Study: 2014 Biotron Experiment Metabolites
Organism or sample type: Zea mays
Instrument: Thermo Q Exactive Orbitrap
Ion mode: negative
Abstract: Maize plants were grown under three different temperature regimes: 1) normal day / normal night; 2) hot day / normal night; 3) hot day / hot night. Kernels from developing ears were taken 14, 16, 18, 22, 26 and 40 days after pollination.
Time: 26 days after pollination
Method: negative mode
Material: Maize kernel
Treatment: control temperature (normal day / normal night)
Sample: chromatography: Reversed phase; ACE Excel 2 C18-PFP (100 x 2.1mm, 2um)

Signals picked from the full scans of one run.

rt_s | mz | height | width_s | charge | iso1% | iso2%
492 | 336.1085 | 1.1e6 | 5 | 1 | 16 | 2
492 | 450.1013 | 9.6e5 | 4 | 1 | 20 | 4
492 | 310.9309 | 6.1e5 | 375 | - | - | -
496 | 385.1137 | 2.0e6 | 5 | 1 | 20 | 3
497 | 307.1400 | 6.9e5 | 5 | 1 | 16 | 2
503 | 91.0031 | 8.6e6 | 10 | - | - | -
513 | 91.0031 | 8.6e6 | 6 | - | - | -
513 | 190.0509 | 4.8e6 | 5 | 1 | 10 | -
513 | 258.0378 | 6.9e5 | 5 | 1 | 13 | -
516 | 544.1658 | 4.8e5 | 5 | 1 | 31 | 7
517 | 619.0926 | 6.2e5 | 7 | 1 | 34 | 9
519 | 91.0031 | 8.4e6 | 4 | - | - | -
520 | 173.0816 | 7.7e5 | 5 | 1 | 8 | -
530 | 289.0823 | 5.0e5 | 5 | 1 | 15 | -
536 | 436.2242 | 9.9e5 | 5 | 1 | 26 | 5
536 | 174.9558 | 5.1e6 | 581 | - | - | -
537 | 220.0615 | 1.6e6 | 5 | 1 | 12 | 1
540 | 91.0031 | 9.1e6 | 35 | - | - | -
541 | 199.0431 | 6.1e5 | 5 | 1 | 10 | 5
560 | 187.0975 | 2.0e6 | 5 | 1 | 10 | -
560 | 209.0791 | 4.9e5 | 5 | 1 | 10 | -
576 | 343.1758 | 4.9e6 | 4 | 1 | 19 | 2
576 | 389.1815 | 1.9e6 | 4 | 1 | 21 | 3
576 | 411.1636 | 1.5e6 | 4 | 1 | 19 | 4
576 | 479.1512 | 4.2e5 | 4 | 1 | 23 | 5
602 | 182.9884 | 1.2e6 | 39 | - | - | -
607 | 96.9692 | 7.0e5 | 205 | - | - | -
613 | 230.9858 | 5.3e5 | 8 | 1 | 6 | -
614 | 294.9820 | 6.9e5 | 8 | 1 | 6 | -
616 | 91.0031 | 9.4e6 | 64 | - | - | -
616 | 456.2595 | 8.0e6 | 4 | 1 | 25 | 4
616 | 592.2351 | 4.5e5 | 4 | 1 | 28 | 6
617 | 524.2463 | 1.8e6 | 4 | 1 | 27 | 5
618 | 91.0031 | 9.3e6 | 55 | - | - | -
623 | 196.0248 | 9.5e5 | 9 | 1 | 10 | -
625 | 539.1673 | 2.2e6 | 5 | 1 | 30 | 6
625 | 607.1553 | 4.7e5 | 5 | 1 | 33 | 9
638 | 329.2330 | 1.2e6 | 6 | 1 | 20 | 3
639 | 181.0870 | 5.1e5 | 5 | 1 | 12 | -
641 | 242.1759 | 1.0e6 | 4 | 1 | 13 | 1
655 | 180.9728 | 2.4e6 | 546 | - | - | -
659 | 344.9783 | 6.8e5 | 7 | 1 | 8 | -
671 | 329.2330 | 8.2e5 | 6 | 1 | 19 | 3
674 | 179.0712 | 1.0e6 | 6 | 1 | 11 | -
674 | 271.0614 | 9.1e5 | 5 | 1 | 17 | 2
677 | 213.0150 | 1.9e6 | 8 | 1 | 7 | 2
680 | 301.0718 | 2.0e6 | 5 | 1 | 17 | 2
688 | 91.0031 | 8.9e6 | 19 | - | - | -
693 | 102.9565 | 6.7e5 | 582 | - | - | -
698 | 243.1600 | 4.5e5 | 5 | 1 | 14 | -
698 | 394.9754 | 4.3e5 | 9 | - | - | -
707 | 91.0031 | 9.0e6 | 20 | - | - | -
707 | 329.2329 | 7.5e5 | 6 | 1 | 20 | 2
707 | 861.2471 | 5.4e5 | 5 | 1 | 44 | 15
708 | 164.9569 | 5.4e5 | 6 | - | - | -
710 | 681.4209 | 4.5e5 | 4 | 1 | 41 | 11
713 | 91.0031 | 8.9e6 | 62 | - | - | -
726 | 164.9569 | 5.4e5 | 44 | - | - | -
733 | 293.1754 | 3.6e6 | 5 | 1 | 19 | 2
733 | 361.1636 | 7.1e5 | 5 | 1 | 20 | 2
737 | 309.1708 | 4.8e5 | 5 | 1 | 19 | 3
744 | 721.3649 | 4.7e5 | 4 | 1 | 37 | 9
745 | 595.2882 | 3.6e6 | 4 | 1 | 29 | 6
745 | 663.2753 | 5.4e5 | 4 | 1 | 30 | 8
748 | 407.0411 | 3.0e6 | 7 | 1 | 18 | 6
755 | 595.2884 | 8.5e5 | 4 | - | - | -
758 | 164.9569 | 4.6e5 | 7 | - | - | -
761 | 191.1077 | 4.4e5 | 6 | 1 | 14 | -
762 | 520.2672 | 7.3e5 | 5 | 1 | 26 | 5
763 | 239.1290 | 5.6e5 | 5 | 1 | 14 | -
763 | 562.3152 | 5.3e5 | 5 | 1 | 30 | 6
765 | 164.9569 | 4.3e5 | 107 | - | - | -
768 | 265.1478 | 7.1e6 | 7 | 1 | 13 | 4
768 | 333.1346 | 8.1e5 | 5 | 1 | 15 | 4
770 | 723.3812 | 5.2e6 | 4 | 1 | 38 | 10
770 | 791.3678 | 1.1e6 | 4 | 1 | 40 | 11
771 | 562.3150 | 6.9e5 | 5 | 1 | 30 | 6
772 | 293.1753 | 8.5e6 | 4 | 1 | 19 | 2
772 | 361.1636 | 7.9e5 | 4 | 1 | 21 | 3
772 | 269.1309 | 1.1e6 | 19 | 1 | 14 | -
773 | 315.2541 | 1.7e6 | 5 | 1 | 21 | -
775 | 91.0031 | 8.4e6 | 26 | - | - | -
780 | 476.2787 | 3.7e6 | 4 | 1 | 26 | 4
780 | 544.2648 | 6.1e5 | 4 | 1 | 27 | 6
781 | 723.3813 | 2.4e6 | 4 | 1 | 40 | 10
781 | 791.3678 | 5.1e5 | 4 | 1 | 41 | 13
783 | 507.2730 | 2.7e6 | 6 | 1 | 24 | 5
784 | 315.2541 | 1.5e6 | 5 | 1 | 20 | 2
789 | 476.2787 | 5.8e6 | 4 | 1 | 28 | 4
789 | 544.2648 | 1.0e6 | 4 | 1 | 27 | 5
792 | 311.2227 | 5.8e5 | 7 | 1 | 20 | 2
793 | 309.1739 | 1.8e6 | 5 | 1 | 18 | 1
796 | 224.0926 | 2.8e6 | 5 | 1 | 12 | 1
800 | 91.0031 | 8.5e6 | 6 | 1 | 2 | -
801 | 700.3046 | 6.4e5 | 7 | 1 | 33 | 8
801 | 564.3314 | 1.3e7 | 6 | 1 | 31 | 6
801 | 632.3181 | 2.1e6 | 7 | 1 | 29 | 7
803 | 353.2004 | 9.9e5 | 4 | 1 | 18 | 5
803 | 194.0818 | 7.6e6 | 5 | 1 | 11 | -
808 | 397.2268 | 5.6e5 | 5 | 1 | 19 | 4
808 | 483.2735 | 2.7e6 | 7 | 1 | 24 | -
809 | 91.0031 | 8.2e6 | 16 | - | - | -
813 | 311.1680 | 6.9e5 | 9 | - | - | -
814 | 520.2643 | 7.8e5 | 5 | 1 | 23 | 4
814 | 452.2784 | 4.7e6 | 5 | 1 | 22 | 4
818 | 433.2363 | 1.9e6 | 11 | 1 | 24 | 4
819 | 277.1437 | 6.9e5 | 5 | 1 | 19 | 2
820 | 561.3268 | 1.4e6 | 5 | 1 | 33 | 7
820 | 529.3005 | 4.7e5 | 5 | 1 | 33 | 7
821 | 229.0090 | 1.1e6 | 5 | 1 | 8 | -
830 | 676.3042 | 5.0e5 | 8 | 1 | 30 | 8
831 | 540.3300 | 1.0e7 | 7 | 1 | 27 | 5
831 | 608.3169 | 1.6e6 | 8 | 1 | 30 | -
832 | 409.0366 | 3.0e6 | 8 | 1 | 17 | 7
833 | 293.1789 | 3.4e6 | 6 | 1 | 15 | 4
835 | 91.0031 | 7.9e6 | 30 | - | - | -
843 | 566.3459 | 1.1e6 | 7 | 1 | 30 | 6
845 | 221.1548 | 4.5e6 | 5 | 1 | 16 | 1
847 | 325.1839 | 8.1e5 | 10 | 1 | 20 | 4
849 | 505.3016 | 5.7e5 | 5 | 1 | 29 | -
857 | 337.2054 | 8.2e5 | 5 | 1 | 18 | -
859 | 233.1544 | 6.1e5 | 5 | 1 | 17 | -
859 | 339.1991 | 5.8e5 | 20 | 1 | 21 | -
866 | 381.2312 | 4.8e5 | 5 | 1 | 21 | 4
867 | 91.0031 | 7.2e6 | 25 | - | - | -
884 | 295.2271 | 9.0e5 | 6 | 1 | 20 | 2
893 | 91.0031 | 7.0e6 | 5 | - | - | -
896 | 91.0031 | 6.8e6 | 10 | - | - | -
898 | 311.2018 | 9.9e5 | 5 | 1 | 22 | 4
898 | 833.5166 | 7.3e5 | 67 | - | - | -
904 | 91.0031 | 6.3e6 | 2 | - | - | -
907 | 714.5085 | 5.1e6 | 56 | 1 | 45 | 11
907 | 782.4950 | 7.8e5 | 58 | - | - | -
908 | 91.0031 | 6.4e6 | 5 | - | - | -
912 | 91.0031 | 6.4e6 | 4 | - | - | -
913 | 607.4211 | 4.5e5 | 16 | 1 | 40 | 9
915 | 295.2271 | 4.4e5 | 6 | 1 | 21 | -
920 | 91.0032 | 6.0e6 | 2 | - | - | -
921 | 91.0031 | 6.4e6 | 2 | - | - | -
921 | 250.1445 | 6.8e5 | 5 | 1 | 15 | -
925 | 91.0031 | 6.5e6 | 5 | - | - | -
930 | 91.0031 | 6.4e6 | 4 | - | - | -
931 | 295.2271 | 4.8e5 | 7 | 1 | 19 | 2
932 | 91.0031 | 6.2e6 | 6 | - | - | -
945 | 91.0031 | 5.8e6 | 2 | - | - | -
945 | 858.5219 | 8.2e5 | 19 | - | - | -
947 | 857.5205 | 1.6e6 | 19 | - | - | -
947 | 841.5163 | 6.3e5 | 13 | 1 | 51 | 17
948 | 91.0032 | 5.9e6 | 2 | - | - | -
949 | 91.0031 | 5.9e6 | 2 | - | - | -
950 | 91.0031 | 6.0e6 | 1 | - | - | -
952 | 91.0031 | 6.2e6 | 2 | - | - | -
952 | 759.5466 | 6.7e5 | 11 | 1 | 31 | 6
954 | 91.0031 | 6.1e6 | 4 | - | - | -
954 | 758.5422 | 1.3e6 | 12 | - | - | -
956 | 823.5577 | 6.0e6 | 35 | 1 | 51 | 15
956 | 891.5475 | 5.5e5 | 36 | 1 | 54 | 19
958 | 91.0032 | 5.6e6 | 1 | - | - | -
964 | 91.0031 | 6.0e6 | 11 | - | - | -
964 | 983.5954 | 2.4e6 | 14 | 1 | 58 | 20
972 | 91.0031 | 5.9e6 | 8 | - | - | -
975 | 831.5051 | 1.0e6 | 28 | 1 | 52 | -
977 | 91.0031 | 5.8e6 | 5 | - | - | -
980 | 91.0032 | 5.7e6 | 2 | - | - | -
983 | 533.1821 | 4.7e5 | 6 | 1 | 31 | 43
984 | 112.9854 | 2.3e7 | 622 | 1 | 2 | -
984 | 248.9602 | 2.0e6 | 91 | - | - | -
984 | 415.2082 | 6.1e5 | 7 | - | - | -
985 | 279.2330 | 4.0e6 | 6 | 1 | 20 | 2
985 | 316.9478 | 8.5e5 | 89 | - | - | -
985 | 347.2194 | 7.4e5 | 7 | - | - | -
985 | 325.2381 | 4.4e5 | 6 | 1 | 21 | -
985 | 91.0031 | 5.6e6 | 3 | - | - | -
988 | 91.0031 | 5.5e6 | 2 | - | - | -
988 | 758.5407 | 8.4e5 | 8 | 1 | 46 | -
998 | 621.4359 | 7.0e5 | 12 | 1 | 41 | 10
1003 | 91.0031 | 6.4e6 | 11 | - | - | -
1009 | 826.5605 | 7.4e5 | 97 | - | - | -
1012 | 91.0031 | 7.5e6 | 12 | - | - | -
1012 | 738.5065 | 6.6e5 | 15 | - | - | -
1015 | 815.6075 | 7.1e5 | 12 | - | - | -
1018 | 814.6032 | 1.3e6 | 12 | - | - | -
1019 | 91.0031 | 7.7e6 | 6 | - | - | -
1021 | 131.0362 | 1.1e7 | 3 | 1 | 7 | 2
1021 | 110.0357 | 4.2e6 | 3 | 1 | 4 | -
1021 | 122.0359 | 3.9e6 | 3 | 1 | 6 | -
1021 | 107.0360 | 3.8e6 | 3 | - | - | -
1021 | 145.0517 | 3.1e6 | 4 | 1 | 8 | 2
1021 | 108.0201 | 3.0e6 | 3 | - | - | -
1021 | 143.0361 | 2.5e6 | 5 | 1 | 6 | 15
1021 | 133.0518 | 2.0e6 | 3 | 1 | 7 | -
1021 | 134.0359 | 1.8e6 | 4 | - | - | -
1021 | 130.0284 | 1.6e6 | 7 | - | - | -
1021 | 158.0471 | 1.5e6 | 3 | - | - | -
1021 | 170.0470 | 1.4e6 | 3 | 1 | 8 | 8
1021 | 172.0625 | 1.0e6 | 3 | 1 | 11 | -
1021 | 147.0311 | 1.0e6 | 3 | 1 | 7 | 9
1021 | 161.0466 | 9.4e5 | 2 | 1 | 6 | -
1021 | 132.0565 | 8.6e5 | 6 | 1 | 8 | 16
1021 | 184.0624 | 8.2e5 | 3 | 1 | 11 | 9
